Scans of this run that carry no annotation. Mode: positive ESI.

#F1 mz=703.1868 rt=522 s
m/z 297.0866 <2678>, 299.0452 <3425>, 299.0769 <3540>, 341.0383 <3457>, 355.0992 <10000>, 356.0949 <2710>, 357.0371 <3425>, 359.0439 <3977>, 371.0824 <4417>, 371.1210 <4382>.

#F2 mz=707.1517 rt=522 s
m/z 207.0733 <6052>, 284.9924 <6907>, 285.0135 <7170>, 286.0245 <6314>, 331.0833 <5985>, 345.0561 <6907>, 357.0472 <10000>, 361.0591 <9273>, 368.7558 <7433>, 431.1066 <6314>.

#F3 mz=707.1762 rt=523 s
m/z 167.0506 <1920>, 168.0496 <1827>, 201.0211 <1582>, 267.9986 <1274>, 284.8056 <1274>, 301.0628 <2104>, 357.0688 <1505>, 358.0502 <1414>, 430.0663 <1213>, 707.1737 <10000>.

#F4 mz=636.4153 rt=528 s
m/z 226.2549 <1812>, 271.0255 <2101>, 495.3517 <5615>, 495.3746 <6318>, 495.4129 <3530>, 495.4607 <6499>, 495.5081 <10000>, 496.3531 <3271>, 496.4021 <3379>, 496.4426 <2040>.

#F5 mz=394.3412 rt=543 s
m/z 134.0936 <1431>, 172.9023 <383>, 211.1608 <419>, 243.1149 <437>, 251.1716 <365>, 285.0844 <497>, 322.0400 <383>, 322.2524 <3101>, 323.2567 <1700>, 394.3469 <10000>.

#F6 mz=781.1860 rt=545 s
m/z 223.0464 <1231>, 299.0434 <1306>, 356.0534 <945>, 356.0930 <1470>, 357.0358 <905>, 357.0664 <1170>, 358.0521 <952>, 359.0316 <1238>, 374.0837 <837>, 781.1792 <10000>.

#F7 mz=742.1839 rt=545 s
m/z 147.0660 <3484>, 149.0458 <3633>, 167.0477 <3694>, 225.0261 <3792>, 239.0839 <6221>, 281.0397 <6772>, 299.0515 <10000>, 299.0917 <4980>, 359.0281 <5913>, 415.0371 <3411>.

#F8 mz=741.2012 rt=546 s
m/z 149.0464 <2612>, 221.0775 <3223>, 225.0483 <2542>, 239.0964 <3293>, 281.0283 <2291>, 281.0482 <2947>, 299.0587 <10000>, 341.0267 <3591>, 359.0309 <6489>, 415.0328 <2363>.

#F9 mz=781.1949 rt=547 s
m/z 169.1500 <3652>, 178.0656 <2910>, 278.9371 <3096>, 285.0066 <2910>, 321.2160 <2477>, 355.0603 <2817>, 356.0662 <2786>, 699.2419 <2415>, 741.3141 <2477>, 781.1967 <10000>.

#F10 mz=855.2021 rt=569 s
m/z 162.0601 <1084>, 225.0399 <1116>, 285.9987 <1727>, 355.0087 <1245>, 355.0639 <2607>, 357.0644 <1094>, 359.0066 <1137>, 430.0540 <1094>, 431.0875 <1492>, 855.2040 <10000>.

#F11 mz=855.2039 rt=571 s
m/z 299.0641 <2140>, 300.0658 <2307>, 342.0102 <1282>, 343.0151 <1403>, 355.0676 <3269>, 356.0564 <1162>, 357.0745 <2123>, 373.0959 <1315>, 432.0911 <1459>, 855.2112 <10000>.

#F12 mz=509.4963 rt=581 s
m/z 110.0715 <1504>, 226.2107 <3784>, 253.2604 <1537>, 254.2472 <9341>, 255.2544 <1976>, 271.2645 <1418>, 282.2771 <10000>, 283.2892 <3210>, 299.3010 <1976>, 310.3135 <1385>.

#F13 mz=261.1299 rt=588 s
m/z 146.0949 <811>, 159.0618 <1324>, 172.1116 <1581>, 201.0612 <676>, 204.0589 <473>, 261.1260 <10000>.

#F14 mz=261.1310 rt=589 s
m/z 115.9604 <887>, 194.8636 <503>, 204.0335 <1113>, 212.8631 <464>, 215.8898 <662>, 259.1217 <662>, 261.1327 <10000>.

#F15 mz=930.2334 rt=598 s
m/z 240.0921 <2118>, 299.0647 <2033>, 355.0633 <2538>, 356.0640 <4926>, 357.0635 <3210>, 361.0168 <2219>, 372.0899 <2186>, 373.0907 <2420>, 431.0792 <2672>, 930.2206 <10000>.

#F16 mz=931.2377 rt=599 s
m/z 349.0719 <1102>, 355.0641 <2102>, 356.0698 <3000>, 357.0796 <3193>, 359.0427 <1295>, 374.1062 <1227>, 401.1426 <1534>, 417.0515 <1114>, 929.2395 <10000>, 931.2396 <7114>.

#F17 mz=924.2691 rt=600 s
m/z 223.0676 <2598>, 299.0611 <2720>, 355.0779 <10000>, 357.0562 <3677>, 359.0283 <2300>, 371.1169 <2395>, 372.1079 <3198>, 429.0838 <2335>, 429.1089 <3306>, 445.1015 <2993>.

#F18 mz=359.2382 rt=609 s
m/z 115.9549 <1156>, 200.9677 <569>, 247.8603 <687>, 261.1506 <938>, 303.3069 <871>, 359.2363 <10000>.

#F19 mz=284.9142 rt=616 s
m/z 115.9779 <1960>, 210.8861 <2242>, 215.8852 <10000>, 230.8689 <4175>, 233.8973 <5259>, 243.8902 <1876>, 251.9060 <2808>, 261.8937 <2666>, 263.8931 <3386>, 264.8953 <1820>.

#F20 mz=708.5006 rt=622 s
m/z 296.8657 <1451>, 495.2672 <8960>, 551.3085 <6230>, 552.3325 <3569>, 553.3348 <2219>, 607.3975 <10000>, 608.4069 <4282>, 663.4127 <2177>, 663.4623 <2148>, 664.4525 <4951>.

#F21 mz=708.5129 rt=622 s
m/z 495.2608 <4058>, 496.2582 <2269>, 551.3276 <10000>, 552.3318 <3577>, 607.3273 <1741>, 607.3886 <6001>, 608.3929 <3398>, 663.4562 <6665>, 664.4686 <4226>, 705.4667 <1693>.

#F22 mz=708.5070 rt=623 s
m/z 439.1931 <3813>, 495.2605 <5571>, 496.2628 <3518>, 497.2627 <2510>, 551.3212 <10000>, 552.3286 <3064>, 553.3394 <3103>, 607.3876 <3894>, 608.3903 <3242>, 663.4626 <4624>.

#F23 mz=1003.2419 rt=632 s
m/z 149.9092 <2869>, 337.0139 <3101>, 355.0536 <3179>, 359.0251 <2947>, 372.1039 <4961>, 429.0823 <3140>, 445.1229 <3682>, 611.0214 <2869>, 845.0535 <2869>, 1003.2466 <10000>.

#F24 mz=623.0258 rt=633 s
m/z 107.9919 <4483>, 310.9827 <4243>, 413.9802 <5889>, 415.9688 <4483>, 455.9661 <2996>, 475.9920 <3501>, 477.9886 <6841>, 539.9984 <10000>, 558.0129 <3314>, 575.5773 <2733>.

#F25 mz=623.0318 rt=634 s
m/z 216.1065 <2412>, 329.9319 <2720>, 393.9849 <2632>, 415.9802 <3004>, 475.9825 <3245>, 477.9826 <2850>, 539.9526 <3969>, 540.0059 <10000>, 558.0165 <4300>, 623.0266 <8532>.

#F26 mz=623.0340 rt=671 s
m/z 248.9847 <2793>, 269.9367 <2793>, 373.9760 <2269>, 415.9806 <4066>, 477.9706 <2594>, 539.9968 <2742>, 558.0101 <2843>, 558.0397 <4911>, 620.3672 <2843>, 623.0349 <10000>.

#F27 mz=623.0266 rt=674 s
m/z 158.9606 <5542>, 268.9817 <5542>, 303.9751 <5428>, 345.2075 <6171>, 393.9645 <6738>, 415.9799 <9943>, 477.9857 <6111>, 539.9995 <10000>, 540.7018 <6111>, 621.4215 <5712>.

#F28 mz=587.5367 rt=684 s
m/z 147.0001 <7169>, 162.9905 <8986>, 172.9796 <8682>, 175.0272 <8080>, 203.0739 <10000>, 239.9768 <7169>, 385.2278 <9192>, 386.9751 <7370>, 448.9666 <8384>, 585.2100 <9393>.

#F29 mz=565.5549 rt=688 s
m/z 158.9544 <2391>, 163.0407 <1169>, 226.9512 <5820>, 227.9616 <1301>, 282.2713 <10000>, 309.3229 <1669>, 310.2660 <1130>, 310.3051 <7451>, 311.3166 <1367>, 395.2480 <1577>.

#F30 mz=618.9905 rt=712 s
m/z 158.9644 <7252>, 176.0437 <7610>, 210.0465 <7963>, 219.0661 <8051>, 283.0130 <7875>, 300.1423 <7698>, 374.9917 <8051>, 453.4019 <7434>, 456.0056 <7963>, 540.0046 <10000>.

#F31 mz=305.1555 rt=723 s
m/z 163.1426 <1460>, 212.0552 <922>, 305.1533 <10000>.

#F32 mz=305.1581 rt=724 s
m/z 113.0563 <1163>, 148.0848 <752>, 217.8905 <592>, 263.0445 <602>, 265.1363 <361>, 303.1415 <401>, 305.1545 <10000>.

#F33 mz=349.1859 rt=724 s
m/z 192.9106 <1293>, 213.0196 <1166>, 218.9301 <1348>, 258.0315 <801>, 281.1096 <947>, 313.0090 <1276>, 340.2545 <1293>, 347.1713 <838>, 347.1950 <947>, 349.1821 <10000>.

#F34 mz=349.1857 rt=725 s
m/z 149.1089 <726>, 154.9663 <823>, 196.9720 <748>, 282.1212 <986>, 291.1450 <715>, 304.1190 <878>, 308.2152 <672>, 347.1782 <1322>, 347.3112 <726>, 349.1865 <10000>.

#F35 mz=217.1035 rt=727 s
m/z 152.1118 <700>, 176.0836 <560>, 217.1033 <10000>.

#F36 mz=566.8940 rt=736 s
m/z 158.9651 <4829>, 184.8927 <1203>, 226.9503 <10000>, 228.9576 <1547>, 281.9267 <1234>, 296.1205 <1484>, 370.0832 <1110>, 378.9242 <1203>, 498.2825 <1422>, 565.3076 <1094>.

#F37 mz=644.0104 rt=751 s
m/z 159.9634 <1757>, 174.8844 <1398>, 214.9182 <2603>, 230.8887 <1295>, 232.9375 <1461>, 246.8550 <1936>, 323.8590 <1346>, 578.1192 <1487>, 634.1224 <1398>, 644.0181 <10000>.

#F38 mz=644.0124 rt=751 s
m/z 129.0236 <966>, 156.8952 <948>, 336.8781 <974>, 340.0170 <1367>, 446.7789 <846>, 550.3758 <880>, 556.7197 <914>, 575.6875 <923>, 611.8294 <846>, 644.0114 <10000>.

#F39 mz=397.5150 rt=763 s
m/z 113.9631 <5088>, 115.9563 <10000>, 133.9677 <7319>, 230.8869 <4197>, 274.3033 <3779>, 279.9477 <3750>, 317.9874 <5000>, 318.9803 <3721>, 328.9768 <3779>, 371.7598 <3660>.

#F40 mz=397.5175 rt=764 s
m/z 115.9597 <10000>, 131.9739 <2433>, 133.9688 <4343>, 277.9733 <3333>, 285.9640 <1848>, 295.9831 <1675>, 316.9837 <2385>, 318.9782 <4187>, 347.9969 <1959>, 357.9822 <1801>.

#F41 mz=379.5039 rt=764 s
m/z 115.9598 <10000>, 195.8722 <1779>, 232.8282 <1744>, 262.8688 <1577>, 274.8230 <1627>, 294.3521 <2013>, 299.9823 <1796>, 306.8303 <1879>, 340.0031 <1627>, 373.9662 <1796>.

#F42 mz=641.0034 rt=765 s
m/z 149.9332 <4163>, 184.9597 <4277>, 444.6798 <5029>, 449.2445 <3989>, 461.8620 <4565>, 467.8880 <5259>, 497.2844 <5664>, 510.7031 <4971>, 582.7784 <4739>, 602.0309 <10000>.

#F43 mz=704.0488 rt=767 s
m/z 258.8843 <936>, 479.8236 <1057>, 486.8521 <1044>, 500.2750 <1069>, 539.5869 <936>, 540.0101 <1080>, 602.0217 <2125>, 602.1334 <1272>, 644.0209 <10000>, 645.0522 <2197>.

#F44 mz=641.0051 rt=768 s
m/z 309.9557 <7271>, 411.3428 <6968>, 434.9622 <6289>, 456.8144 <6968>, 500.7678 <8940>, 524.2328 <9165>, 580.4113 <6289>, 602.0198 <10000>, 620.6932 <6211>, 622.0342 <8184>.

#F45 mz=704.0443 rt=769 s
m/z 299.8113 <1200>, 391.9534 <1088>, 456.4369 <1216>, 520.6133 <1344>, 552.8022 <1152>, 622.0116 <1088>, 622.0488 <1776>, 644.0049 <10000>, 645.0073 <1873>, 691.9413 <1407>.

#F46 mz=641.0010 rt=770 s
m/z 257.9147 <3333>, 266.9119 <3875>, 322.7361 <3042>, 394.9733 <3333>, 460.7815 <3584>, 480.6785 <3291>, 501.7288 <3667>, 555.2627 <4875>, 562.7241 <3833>, 602.0198 <10000>.

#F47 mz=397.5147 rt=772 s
m/z 115.9577 <10000>, 116.9605 <1777>, 133.9667 <2352>, 171.9556 <2208>, 212.9090 <2299>, 228.9750 <1724>, 234.8491 <1526>, 277.9574 <1813>, 328.9899 <1490>, 393.9690 <1759>.

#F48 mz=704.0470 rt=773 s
m/z 286.8223 <1069>, 320.8294 <872>, 407.7900 <1055>, 577.1227 <1210>, 602.0272 <1266>, 623.0356 <984>, 624.0206 <886>, 640.9749 <1575>, 644.0154 <10000>, 644.0979 <1083>.

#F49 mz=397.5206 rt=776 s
m/z 115.9580 <10000>, 133.9690 <3323>, 187.0036 <1620>, 285.9750 <2095>, 297.9606 <2258>, 308.9827 <1375>, 316.9855 <1588>, 338.9872 <1440>, 348.9718 <1456>, 355.9568 <1604>.

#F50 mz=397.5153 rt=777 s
m/z 115.9602 <10000>, 133.9694 <4597>, 165.0040 <2184>, 236.8492 <2184>, 274.8059 <1801>, 276.9897 <2585>, 296.0075 <1840>, 316.9854 <1781>, 327.9820 <2031>, 336.9682 <1840>.

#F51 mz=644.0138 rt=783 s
m/z 271.9463 <6531>, 415.9307 <7256>, 540.0027 <5403>, 563.0094 <5000>, 602.0031 <8390>, 602.0399 <10000>, 617.9584 <5482>, 619.9431 <5646>, 622.0383 <4759>, 625.0610 <5162>.

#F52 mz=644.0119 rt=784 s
m/z 230.8957 <1158>, 279.0447 <1691>, 311.0486 <1783>, 339.0104 <1526>, 478.0061 <1912>, 488.2605 <1709>, 489.7975 <1140>, 602.0177 <3015>, 640.9865 <1471>, 644.0041 <10000>.

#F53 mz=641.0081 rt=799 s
m/z 395.7222 <2871>, 517.9543 <2673>, 519.7090 <3367>, 526.7234 <2722>, 580.0884 <4504>, 601.9932 <4060>, 602.0314 <10000>, 602.9924 <3069>, 603.0452 <2673>, 603.1048 <3069>.

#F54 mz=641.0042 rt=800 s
m/z 149.0533 <5815>, 322.8089 <8257>, 384.9588 <9883>, 396.0006 <6978>, 457.7774 <8721>, 498.0090 <6396>, 590.6865 <8022>, 601.9594 <8721>, 602.0234 <10000>, 602.0798 <8604>.

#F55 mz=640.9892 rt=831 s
m/z 178.8657 <3291>, 329.0102 <3130>, 396.8228 <2556>, 413.9243 <2173>, 476.9712 <2013>, 540.0319 <2045>, 601.9578 <3291>, 602.0379 <10000>, 602.9758 <2683>, 640.9901 <5015>.

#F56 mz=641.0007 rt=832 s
m/z 208.9664 <4150>, 240.9591 <2830>, 329.9850 <3679>, 336.9878 <3491>, 459.9737 <3066>, 540.0543 <2546>, 561.8258 <2500>, 602.0143 <10000>, 603.0332 <4622>, 630.9669 <2783>.

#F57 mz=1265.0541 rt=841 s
m/z 614.6451 <1184>, 643.8923 <1299>, 643.9348 <1102>, 644.0253 <10000>, 644.9846 <1497>, 828.0359 <970>, 877.7040 <1118>, 917.9589 <1151>, 1050.5524 <1020>, 1063.4735 <839>.

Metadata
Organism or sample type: Vibrio mediterranei
Acquired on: maXis
Study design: Oculina patagonica corals and the pathogens Vibrio mediterranei and Vibrio coralliilyticus were studied alone and together, in petri-dish cultures and in coral experiments at 20 and 28 °C. Corals were uninfected, infected, or exposed to vibrios enclosed in dialysis membranes. The aim was to see how Vibrio competition changes coral metabolomes.
Method: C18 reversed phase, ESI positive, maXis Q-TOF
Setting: 28 °C
Treatment: monoculture
Material: bacterial culture
Dataset: Metabolomes from O. patagonica - V. mediterranei - V. coralliilyticus co-cultures
